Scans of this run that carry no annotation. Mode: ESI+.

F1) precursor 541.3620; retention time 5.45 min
productMz = np.array([81.069, 169.049, 175.077, 177.019, 211.140, 225.151, 226.143, 229.153, 233.146, 244.175, 253.181, 260.156, 269.178, 284.162, 329.159, 357.193, 358.190, 371.207, 395.285, 396.293, 418.228, 447.264])
abundance = np.array([253, 266, 156, 136, 272, 357, 240, 182, 208, 149, 259, 214, 195, 370, 156, 746, 266, 461, 999, 701, 149, 136])

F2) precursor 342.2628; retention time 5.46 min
productMz = np.array([127.081, 146.064, 148.067, 158.058, 159.075, 174.055, 175.059, 177.070, 184.085, 186.067, 188.075, 190.044, 198.097, 199.099, 200.117, 213.080, 215.094, 240.246, 244.145, 325.078, 339.262, 340.236])
abundance = np.array([468, 291, 329, 379, 607, 746, 506, 304, 746, 809, 999, 468, 797, 417, 506, 291, 329, 316, 278, 430, 379, 392])

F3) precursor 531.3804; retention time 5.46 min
productMz = np.array([73.070, 83.087, 95.087, 97.067, 107.088, 111.119, 125.105, 135.117, 136.125, 153.131, 154.132, 155.146, 156.938, 161.132, 163.158, 171.143, 179.146, 181.157, 199.172, 510.332, 511.330, 513.332])
abundance = np.array([89, 143, 177, 150, 134, 86, 89, 334, 89, 999, 186, 175, 82, 268, 166, 388, 302, 141, 252, 75, 86, 75])

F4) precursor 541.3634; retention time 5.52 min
productMz = np.array([183.074, 207.111, 211.138, 225.150, 230.158, 244.141, 253.132, 260.170, 284.169, 313.133, 319.231, 327.115, 327.195, 357.188, 371.212, 383.183, 395.274, 396.283, 469.535, 507.312, 524.366, 525.315])
abundance = np.array([197, 191, 455, 622, 162, 168, 365, 257, 371, 173, 168, 215, 180, 790, 479, 197, 999, 497, 185, 191, 203, 233])

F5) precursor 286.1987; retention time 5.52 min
productMz = np.array([130.073, 133.086, 146.058, 147.071, 158.066, 159.075, 160.076, 162.061, 172.084, 174.053, 175.065, 176.070, 184.076, 186.059, 188.073, 189.091, 192.074, 198.093, 200.079, 201.081, 270.189, 284.335])
abundance = np.array([90, 62, 74, 125, 62, 162, 74, 76, 107, 166, 999, 230, 127, 689, 317, 60, 53, 49, 175, 51, 49, 111])

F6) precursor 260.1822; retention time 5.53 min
productMz = np.array([130.073, 146.065, 147.030, 159.082, 162.066, 167.045, 172.092, 173.088, 175.066, 176.070, 186.056, 186.118, 188.088, 202.087, 258.160])
abundance = np.array([178, 385, 185, 157, 193, 228, 185, 200, 999, 278, 307, 193, 171, 449, 235])

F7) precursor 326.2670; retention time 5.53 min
productMz = np.array([88.024, 124.998, 146.031, 159.071, 168.085, 172.070, 173.088, 180.034, 181.096, 184.078, 185.090, 190.030, 203.022, 203.094, 204.095, 245.082, 255.142, 271.126, 280.143, 289.112, 308.234, 309.119])
abundance = np.array([101, 152, 92, 502, 152, 267, 110, 143, 97, 999, 727, 290, 124, 120, 143, 129, 129, 170, 101, 175, 115, 115])

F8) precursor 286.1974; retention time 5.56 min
productMz = np.array([133.056, 146.062, 147.068, 148.083, 158.061, 159.066, 172.081, 174.059, 175.067, 176.075, 184.075, 185.089, 186.059, 188.070, 189.073, 198.102, 201.078, 202.086, 213.126, 215.090, 220.077, 284.175])
abundance = np.array([79, 110, 85, 76, 87, 147, 127, 305, 607, 90, 119, 127, 999, 299, 79, 102, 76, 350, 76, 73, 76, 104])

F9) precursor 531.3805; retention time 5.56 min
productMz = np.array([81.074, 95.088, 97.068, 107.088, 109.105, 111.121, 119.090, 135.121, 136.124, 137.138, 151.152, 153.131, 154.133, 155.148, 161.134, 163.151, 171.141, 179.149, 181.159, 199.170, 337.315, 511.334])
abundance = np.array([78, 103, 105, 88, 48, 73, 87, 290, 87, 209, 50, 999, 130, 126, 559, 149, 434, 225, 170, 107, 47, 44])

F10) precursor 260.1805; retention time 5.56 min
productMz = np.array([146.071, 147.067, 158.061, 159.073, 162.064, 163.065, 170.066, 174.054, 175.064, 176.072, 181.053, 186.088, 190.087, 246.130, 258.169])
abundance = np.array([208, 543, 216, 176, 328, 184, 232, 312, 999, 304, 248, 320, 264, 184, 232])

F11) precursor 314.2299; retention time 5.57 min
productMz = np.array([119.098, 120.066, 146.066, 159.069, 162.057, 173.080, 174.061, 175.066, 186.057, 188.074, 189.061, 199.072, 201.091, 231.096, 240.098, 245.231, 266.049, 272.203, 297.331, 312.196])
abundance = np.array([333, 278, 222, 241, 305, 231, 398, 999, 278, 879, 194, 194, 268, 204, 222, 222, 176, 194, 250, 130])

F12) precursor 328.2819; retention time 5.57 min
productMz = np.array([86.097, 137.056, 146.065, 148.028, 159.069, 168.078, 172.080, 175.065, 179.077, 184.079, 185.009, 185.080, 186.092, 217.081, 229.114, 238.225, 245.106, 255.122, 263.058, 283.138, 291.153, 326.247])
abundance = np.array([103, 116, 187, 100, 632, 90, 100, 81, 77, 329, 97, 193, 203, 81, 103, 97, 81, 81, 97, 97, 158, 999])

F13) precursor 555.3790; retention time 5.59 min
productMz = np.array([137.101, 169.054, 185.084, 187.061, 211.135, 212.141, 239.163, 268.168, 270.183, 284.879, 357.189, 358.198, 365.134, 383.199, 385.219, 407.280, 408.278, 409.295, 410.197, 410.298, 539.376, 553.336])
abundance = np.array([74, 114, 74, 229, 999, 192, 135, 96, 85, 74, 719, 293, 101, 203, 210, 706, 188, 808, 83, 140, 87, 621])

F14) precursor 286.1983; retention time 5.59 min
productMz = np.array([116.050, 134.058, 145.065, 146.067, 147.076, 158.066, 159.076, 170.066, 172.075, 174.057, 175.068, 176.076, 185.089, 186.057, 187.062, 188.072, 200.085, 202.087, 212.119, 214.091, 228.141, 284.327])
abundance = np.array([96, 54, 68, 214, 136, 94, 68, 49, 52, 66, 865, 85, 59, 999, 108, 247, 120, 143, 71, 73, 68, 226])

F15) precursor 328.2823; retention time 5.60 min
productMz = np.array([98.978, 146.065, 159.073, 168.077, 172.069, 173.084, 173.223, 180.042, 184.074, 185.092, 186.088, 187.089, 190.048, 191.113, 207.029, 221.119, 237.120, 246.141, 263.122, 289.145, 309.175, 326.254])
abundance = np.array([91, 84, 197, 80, 160, 89, 66, 55, 288, 173, 95, 69, 64, 47, 47, 58, 44, 58, 89, 60, 62, 999])

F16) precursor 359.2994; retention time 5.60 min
productMz = np.array([73.070, 81.075, 82.076, 83.090, 91.058, 93.077, 95.093, 97.071, 107.093, 111.084, 135.120, 136.133, 152.994, 153.131, 154.134, 155.130, 171.141, 183.040, 190.998, 204.031, 268.060, 338.241])
abundance = np.array([106, 158, 82, 139, 65, 294, 174, 90, 65, 248, 441, 71, 73, 999, 152, 93, 109, 71, 84, 73, 60, 65])

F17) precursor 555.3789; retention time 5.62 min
productMz = np.array([169.050, 207.020, 211.135, 212.137, 225.147, 237.144, 239.163, 240.177, 242.157, 286.183, 291.132, 313.105, 357.199, 372.073, 381.265, 385.218, 409.297, 410.308, 411.204, 411.300, 465.256, 553.339])
abundance = np.array([92, 69, 640, 141, 88, 94, 183, 61, 67, 88, 67, 77, 550, 77, 104, 271, 999, 161, 86, 114, 86, 190])

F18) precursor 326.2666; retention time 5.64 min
productMz = np.array([128.053, 146.035, 147.007, 159.073, 160.070, 168.085, 170.058, 172.076, 179.052, 184.081, 185.083, 186.092, 191.043, 198.098, 203.031, 206.040, 206.809, 212.104, 213.104, 255.146, 263.074, 273.141])
abundance = np.array([174, 174, 195, 500, 347, 384, 168, 757, 200, 999, 810, 352, 168, 131, 147, 263, 168, 152, 342, 142, 142, 321])

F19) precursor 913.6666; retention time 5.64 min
productMz = np.array([162.076, 187.064, 195.081, 211.136, 263.064, 334.116, 351.058, 357.197, 358.192, 377.317, 381.278, 383.192, 385.227, 409.294, 410.290, 553.333, 555.352, 556.355, 557.364, 577.526, 578.534, 784.886])
abundance = np.array([74, 36, 50, 109, 32, 36, 38, 109, 62, 39, 39, 49, 73, 194, 32, 125, 999, 419, 114, 64, 52, 64])

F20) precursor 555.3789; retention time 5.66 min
productMz = np.array([140.995, 169.051, 187.058, 205.098, 211.135, 212.141, 239.159, 240.167, 270.183, 288.192, 313.101, 357.191, 358.195, 385.218, 387.225, 409.297, 410.296, 411.209, 411.304, 479.283, 535.332, 553.340])
abundance = np.array([53, 74, 145, 64, 606, 61, 224, 104, 90, 54, 129, 768, 113, 337, 58, 999, 287, 86, 60, 57, 68, 121])

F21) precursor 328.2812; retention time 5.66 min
productMz = np.array([85.030, 159.068, 161.021, 167.044, 172.078, 173.087, 184.081, 185.089, 186.088, 205.080, 213.073, 214.133, 215.104, 227.093, 228.118, 232.079, 242.157, 243.060, 245.112, 269.105, 273.140, 326.256])
abundance = np.array([141, 653, 88, 113, 431, 85, 304, 286, 109, 120, 102, 88, 124, 95, 109, 120, 102, 85, 102, 78, 99, 999])

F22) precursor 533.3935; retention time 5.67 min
productMz = np.array([69.078, 79.056, 83.088, 93.076, 95.090, 97.104, 109.106, 110.109, 111.122, 125.103, 135.122, 136.131, 153.131, 154.134, 163.151, 164.155, 171.143, 172.147, 181.161, 182.165, 199.175, 531.396])
abundance = np.array([62, 64, 141, 127, 86, 71, 94, 62, 130, 89, 400, 59, 999, 81, 758, 133, 354, 57, 827, 234, 453, 68])

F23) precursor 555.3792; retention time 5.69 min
productMz = np.array([169.050, 187.059, 198.093, 211.134, 212.138, 229.143, 239.167, 240.165, 271.190, 286.184, 357.191, 358.196, 385.220, 386.219, 395.954, 405.819, 409.296, 410.296, 411.204, 437.210, 465.257, 553.348])
abundance = np.array([114, 79, 59, 416, 100, 68, 208, 76, 80, 83, 858, 254, 613, 59, 85, 55, 999, 449, 79, 92, 77, 97])

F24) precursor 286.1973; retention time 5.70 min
productMz = np.array([146.065, 147.068, 154.068, 159.076, 160.043, 171.065, 172.086, 174.054, 175.067, 176.079, 184.076, 185.089, 186.058, 187.063, 188.074, 189.074, 198.096, 200.079, 210.103, 214.095, 228.141, 284.338])
abundance = np.array([328, 212, 81, 174, 61, 78, 116, 70, 999, 67, 105, 110, 624, 70, 314, 151, 125, 96, 96, 70, 58, 168])

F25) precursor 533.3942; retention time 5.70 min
productMz = np.array([85.067, 95.085, 96.095, 97.067, 101.063, 107.090, 111.109, 115.077, 125.102, 135.120, 136.121, 143.114, 153.130, 154.136, 163.152, 171.143, 181.161, 182.163, 199.171, 200.177, 272.198, 326.758])
abundance = np.array([65, 54, 80, 57, 60, 108, 50, 77, 54, 295, 51, 73, 959, 102, 634, 472, 999, 119, 545, 68, 51, 50])

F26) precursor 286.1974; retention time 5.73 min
productMz = np.array([132.087, 144.046, 147.081, 159.072, 170.061, 172.078, 174.057, 175.067, 176.070, 183.065, 184.076, 186.061, 187.063, 188.079, 189.082, 200.087, 201.079, 202.092, 212.113, 216.130, 270.182, 284.333])
abundance = np.array([114, 108, 111, 239, 124, 134, 148, 999, 259, 118, 111, 851, 282, 175, 195, 182, 165, 353, 118, 118, 111, 148])

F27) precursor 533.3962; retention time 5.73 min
productMz = np.array([93.074, 97.068, 101.056, 108.095, 111.117, 121.103, 123.112, 125.107, 135.121, 136.125, 139.116, 143.112, 153.133, 154.138, 163.152, 164.153, 171.141, 181.162, 182.165, 189.156, 199.176, 451.669])
abundance = np.array([61, 234, 40, 51, 43, 88, 50, 142, 236, 40, 43, 54, 660, 180, 951, 72, 435, 999, 131, 41, 421, 50])

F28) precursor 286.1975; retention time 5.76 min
productMz = np.array([120.080, 129.071, 146.057, 154.076, 159.071, 161.052, 170.074, 174.062, 175.066, 182.212, 183.151, 184.084, 185.080, 186.056, 187.058, 188.073, 198.092, 200.071, 201.079, 202.088, 204.049, 235.115])
abundance = np.array([122, 84, 84, 87, 212, 84, 103, 181, 999, 84, 116, 84, 187, 865, 109, 552, 165, 290, 184, 247, 103, 91])

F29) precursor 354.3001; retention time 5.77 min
productMz = np.array([158.057, 159.070, 172.082, 173.086, 186.092, 198.110, 312.275, 352.299])
abundance = np.array([247, 999, 670, 693, 717, 294, 270, 740])

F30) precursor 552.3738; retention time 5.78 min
productMz = np.array([87.081, 129.050, 159.004, 163.151, 169.053, 171.144, 187.057, 196.088, 199.175, 201.010, 211.133, 221.117, 227.119, 239.166, 263.038, 270.192, 273.145, 281.135, 357.191, 358.194, 385.216, 409.294])
abundance = np.array([45, 45, 46, 162, 188, 65, 115, 48, 89, 42, 533, 44, 45, 135, 45, 56, 89, 53, 482, 65, 134, 999])

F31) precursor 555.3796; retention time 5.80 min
productMz = np.array([153.131, 169.047, 187.064, 211.134, 239.167, 242.146, 263.042, 266.157, 270.196, 357.192, 358.190, 359.181, 365.230, 385.221, 386.238, 387.230, 409.293, 410.302, 411.299, 451.314, 453.377, 539.181])
abundance = np.array([24, 42, 48, 426, 124, 23, 27, 23, 40, 607, 70, 38, 24, 215, 44, 24, 999, 195, 31, 23, 31, 26])

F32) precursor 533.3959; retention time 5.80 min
productMz = np.array([83.091, 93.076, 95.084, 97.104, 107.088, 115.079, 121.102, 135.122, 136.124, 139.112, 153.131, 154.132, 163.151, 164.158, 171.140, 172.141, 173.147, 181.162, 182.165, 189.152, 199.173, 258.216])
abundance = np.array([40, 60, 80, 162, 92, 111, 110, 235, 40, 41, 880, 120, 777, 153, 477, 82, 41, 999, 51, 42, 550, 56])

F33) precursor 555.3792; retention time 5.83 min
productMz = np.array([160.076, 163.139, 171.053, 187.065, 211.137, 212.134, 239.165, 270.195, 271.190, 285.719, 293.977, 326.182, 357.188, 358.195, 385.222, 386.234, 409.294, 410.301, 411.306, 424.206, 536.350, 552.306])
abundance = np.array([134, 123, 111, 134, 464, 301, 245, 126, 85, 82, 108, 85, 806, 323, 516, 93, 999, 438, 178, 108, 89, 93])

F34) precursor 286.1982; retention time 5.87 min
productMz = np.array([77.045, 127.124, 143.076, 146.065, 147.068, 158.098, 170.074, 172.079, 175.066, 176.072, 183.065, 184.076, 186.057, 187.059, 188.076, 189.085, 190.048, 198.084, 214.095, 224.115, 226.094, 284.206])
abundance = np.array([54, 44, 47, 68, 112, 42, 36, 62, 999, 65, 50, 68, 520, 47, 174, 80, 41, 106, 45, 41, 50, 37])

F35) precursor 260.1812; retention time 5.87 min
productMz = np.array([98.067, 161.053, 172.075, 175.067, 176.070, 179.094, 188.084, 214.113, 258.151])
abundance = np.array([135, 183, 135, 999, 127, 105, 87, 100, 109])

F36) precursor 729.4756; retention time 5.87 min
productMz = np.array([95.092, 187.063, 239.052, 239.166, 251.085, 315.112, 316.095, 316.174, 333.121, 385.220, 387.224, 417.276, 437.326, 438.332, 513.272, 531.272, 532.277, 553.275, 559.308, 583.381, 584.393, 685.439])
abundance = np.array([149, 126, 187, 416, 103, 660, 145, 80, 183, 153, 114, 80, 999, 370, 88, 484, 175, 126, 84, 244, 145, 240])

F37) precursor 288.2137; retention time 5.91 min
productMz = np.array([132.057, 146.061, 147.076, 158.072, 159.073, 160.075, 171.073, 174.058, 175.067, 176.075, 184.076, 185.088, 186.061, 188.072, 189.080, 198.102, 199.099, 202.087, 203.103, 282.195, 284.169, 286.188])
abundance = np.array([114, 160, 72, 100, 160, 344, 126, 92, 658, 86, 74, 146, 670, 375, 198, 86, 80, 117, 83, 74, 100, 999])

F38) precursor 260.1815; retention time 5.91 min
productMz = np.array([146.062, 147.068, 159.077, 170.066, 172.075, 175.067, 186.062, 187.098, 188.076, 214.123, 230.109])
abundance = np.array([168, 157, 130, 195, 109, 999, 326, 174, 223, 125, 136])

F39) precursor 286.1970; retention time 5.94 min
productMz = np.array([132.043, 146.062, 159.067, 162.052, 174.054, 175.067, 176.071, 185.089, 186.060, 187.059, 188.071, 189.078, 196.082, 198.093, 200.074, 201.086, 202.090, 216.096, 219.926, 228.102, 284.341, 284.696])
abundance = np.array([94, 228, 137, 149, 197, 977, 370, 163, 999, 120, 327, 82, 79, 77, 142, 79, 125, 79, 89, 77, 125, 82])

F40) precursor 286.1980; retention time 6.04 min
productMz = np.array([132.080, 146.062, 147.068, 158.064, 159.072, 172.092, 175.067, 176.076, 184.080, 186.060, 187.063, 188.072, 191.059, 200.076, 201.082, 202.089, 216.095, 228.112, 244.134, 261.174, 264.160, 272.166])
abundance = np.array([99, 202, 226, 111, 91, 155, 824, 190, 131, 999, 166, 317, 115, 198, 135, 139, 155, 115, 107, 107, 99, 87])

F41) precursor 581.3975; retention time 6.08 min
productMz = np.array([90.979, 158.964, 161.133, 162.146, 169.053, 170.049, 172.083, 176.069, 187.054, 239.165, 269.166, 269.271, 284.190, 286.180, 385.227, 395.166, 427.287, 435.312, 436.313, 451.262, 564.350, 579.349])
abundance = np.array([115, 100, 97, 107, 82, 104, 118, 82, 100, 279, 129, 82, 72, 115, 906, 75, 104, 999, 322, 72, 72, 97])

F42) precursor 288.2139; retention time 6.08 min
productMz = np.array([146.065, 147.069, 148.074, 159.068, 162.049, 168.076, 169.020, 170.115, 172.083, 174.054, 175.065, 186.057, 187.067, 188.071, 189.080, 190.035, 198.111, 202.087, 213.116, 214.122, 242.285, 286.185])
abundance = np.array([199, 189, 73, 62, 75, 44, 50, 54, 46, 58, 893, 407, 52, 256, 58, 64, 52, 110, 48, 60, 85, 999])

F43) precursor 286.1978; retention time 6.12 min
productMz = np.array([120.108, 143.091, 146.064, 159.085, 160.075, 162.055, 163.073, 174.063, 175.065, 176.078, 184.076, 186.057, 187.060, 188.076, 198.102, 200.098, 201.089, 214.100, 224.077, 229.143, 237.124, 284.339])
abundance = np.array([109, 105, 260, 151, 301, 173, 146, 333, 539, 228, 196, 999, 297, 433, 192, 169, 173, 160, 146, 128, 123, 347])

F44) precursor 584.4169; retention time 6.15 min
productMz = np.array([137.131, 197.089, 198.093, 237.151, 239.174, 240.167, 270.193, 286.189, 301.102, 314.108, 367.158, 383.208, 385.217, 397.121, 411.243, 435.314, 437.327, 438.303, 439.242, 452.265, 563.340, 582.373])
abundance = np.array([342, 329, 506, 684, 383, 315, 739, 342, 452, 397, 329, 315, 917, 342, 410, 602, 999, 301, 616, 342, 575, 602])

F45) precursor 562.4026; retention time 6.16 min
productMz = np.array([81.074, 95.089, 95.895, 121.105, 133.108, 135.119, 153.128, 157.153, 163.158, 175.065, 181.166, 190.963, 199.090, 199.181, 227.197, 260.166, 276.167, 288.191, 497.027, 523.301, 527.348])
abundance = np.array([609, 491, 372, 559, 542, 559, 609, 356, 999, 372, 914, 406, 491, 626, 406, 440, 491, 356, 372, 593, 644])

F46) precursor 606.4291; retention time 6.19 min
productMz = np.array([85.106, 206.121, 240.058, 260.176, 289.154, 291.185, 379.187, 407.196, 412.238, 421.230, 463.270, 540.366, 603.290, 603.594, 604.351])
abundance = np.array([551, 510, 510, 530, 489, 653, 551, 999, 592, 571, 592, 836, 265, 388, 530])

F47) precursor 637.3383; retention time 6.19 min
productMz = np.array([141.072, 147.115, 189.169, 190.170, 227.068, 239.047, 337.027, 338.026, 351.187, 393.088, 394.086, 449.154, 469.103, 470.117, 474.700, 525.176, 526.185, 527.200, 550.923, 581.245, 582.248, 583.253])
abundance = np.array([60, 168, 43, 43, 37, 103, 516, 59, 35, 190, 69, 77, 77, 42, 42, 331, 156, 36, 31, 999, 230, 36])

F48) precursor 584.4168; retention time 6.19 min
productMz = np.array([85.106, 133.085, 187.062, 211.120, 239.160, 265.176, 272.208, 284.168, 286.181, 297.220, 347.173, 370.131, 385.208, 386.234, 397.260, 414.255, 437.331, 440.293, 563.352, 564.956, 567.433, 581.364])
abundance = np.array([690, 951, 618, 571, 714, 809, 618, 666, 880, 547, 690, 500, 928, 785, 500, 785, 523, 595, 642, 975, 737, 999])

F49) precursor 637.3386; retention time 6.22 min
productMz = np.array([145.049, 147.122, 148.137, 163.021, 175.018, 184.985, 227.044, 228.054, 337.026, 339.237, 393.094, 394.102, 449.125, 470.127, 482.314, 504.729, 525.192, 526.193, 562.882, 581.245, 582.252, 583.247])
abundance = np.array([53, 120, 55, 77, 51, 59, 51, 67, 408, 81, 294, 69, 55, 53, 63, 47, 402, 118, 53, 999, 337, 45])

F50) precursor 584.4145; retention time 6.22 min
productMz = np.array([144.076, 165.172, 169.053, 172.083, 187.054, 198.110, 239.162, 241.175, 267.194, 270.203, 286.174, 296.210, 314.227, 315.098, 327.125, 385.223, 386.245, 413.265, 437.323, 438.329, 448.180, 454.232])
abundance = np.array([254, 190, 460, 404, 230, 190, 515, 182, 246, 222, 365, 238, 222, 198, 222, 602, 190, 230, 999, 254, 285, 198])

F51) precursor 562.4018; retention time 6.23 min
productMz = np.array([79.055, 94.081, 97.103, 115.117, 135.122, 155.154, 161.133, 163.149, 164.162, 177.111, 181.159, 182.169, 199.174, 209.198, 217.108, 289.219, 333.209, 379.212, 397.183, 429.288, 442.342])
abundance = np.array([190, 202, 544, 152, 240, 164, 152, 999, 133, 152, 348, 633, 164, 190, 158, 209, 120, 215, 133, 127, 139])

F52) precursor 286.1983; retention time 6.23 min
productMz = np.array([104.057, 130.073, 146.057, 154.060, 156.084, 159.064, 172.083, 174.054, 175.066, 176.078, 183.070, 186.057, 188.069, 189.080, 198.088, 201.082, 203.094, 212.103, 214.132, 244.263, 258.154, 272.202])
abundance = np.array([141, 146, 166, 151, 110, 156, 141, 105, 999, 125, 146, 677, 707, 191, 125, 166, 226, 105, 196, 125, 176, 151])

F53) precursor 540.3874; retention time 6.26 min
productMz = np.array([84.080, 179.128, 221.175, 260.166, 270.182, 286.178, 371.162, 496.330, 529.383, 538.393])
abundance = np.array([541, 666, 666, 999, 500, 583, 562, 520, 520, 583])

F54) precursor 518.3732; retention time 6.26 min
productMz = np.array([260.155, 298.078, 427.125, 429.275, 482.270, 483.323, 515.354, 516.400])
abundance = np.array([488, 666, 622, 466, 444, 999, 577, 577])

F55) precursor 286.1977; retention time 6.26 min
productMz = np.array([132.050, 146.062, 147.071, 159.077, 174.062, 175.066, 176.078, 184.079, 186.059, 187.063, 188.075, 200.071, 201.082, 202.096, 222.201, 272.229, 273.229, 284.340])
abundance = np.array([132, 198, 110, 147, 121, 492, 84, 84, 999, 246, 364, 70, 92, 77, 147, 125, 84, 92])

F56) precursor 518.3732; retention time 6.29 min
productMz = np.array([143.015, 151.154, 180.085, 191.068, 246.120, 261.165, 325.203, 391.210, 436.237, 481.293, 515.441])
abundance = np.array([999, 694, 721, 583, 555, 610, 888, 527, 555, 860, 777])

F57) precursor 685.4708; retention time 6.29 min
productMz = np.array([261.133, 283.256, 288.201, 309.197, 316.945, 441.137, 610.410, 677.402, 681.889])
abundance = np.array([646, 882, 999, 558, 734, 734, 823, 558, 558])

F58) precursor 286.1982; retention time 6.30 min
productMz = np.array([129.035, 144.076, 146.065, 147.076, 148.075, 158.065, 159.070, 162.057, 170.066, 172.078, 175.068, 176.070, 185.080, 186.058, 188.072, 192.074, 198.092, 200.062, 202.087, 244.164, 272.203, 284.345])
abundance = np.array([100, 116, 216, 228, 108, 116, 344, 120, 124, 294, 999, 385, 100, 734, 129, 116, 133, 124, 373, 116, 149, 108])

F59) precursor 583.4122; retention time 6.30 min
productMz = np.array([169.051, 184.076, 187.053, 211.130, 239.167, 267.204, 268.174, 271.189, 287.180, 294.173, 296.205, 385.222, 386.237, 406.319, 430.292, 437.324, 457.267, 479.295, 486.818, 548.338, 563.351, 581.373])
abundance = np.array([268, 172, 134, 330, 722, 134, 148, 139, 143, 163, 201, 999, 220, 153, 182, 946, 134, 220, 210, 158, 163, 239])

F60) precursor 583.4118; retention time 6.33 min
productMz = np.array([169.053, 172.075, 236.104, 239.165, 276.167, 281.136, 286.179, 291.142, 294.188, 298.218, 300.162, 302.210, 311.218, 357.190, 358.187, 385.226, 386.196, 406.320, 414.260, 437.319, 438.328, 563.371])
abundance = np.array([123, 150, 123, 363, 118, 123, 200, 127, 145, 182, 123, 136, 132, 150, 141, 908, 163, 104, 150, 999, 168, 123])

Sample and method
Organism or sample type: Pseudomonas aeruginosa
Acquired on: microTOF LC
Preparation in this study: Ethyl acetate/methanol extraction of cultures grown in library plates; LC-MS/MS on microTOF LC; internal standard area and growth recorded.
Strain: PA14
Genotype: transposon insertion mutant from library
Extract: ethyl acetate/methanol
Title: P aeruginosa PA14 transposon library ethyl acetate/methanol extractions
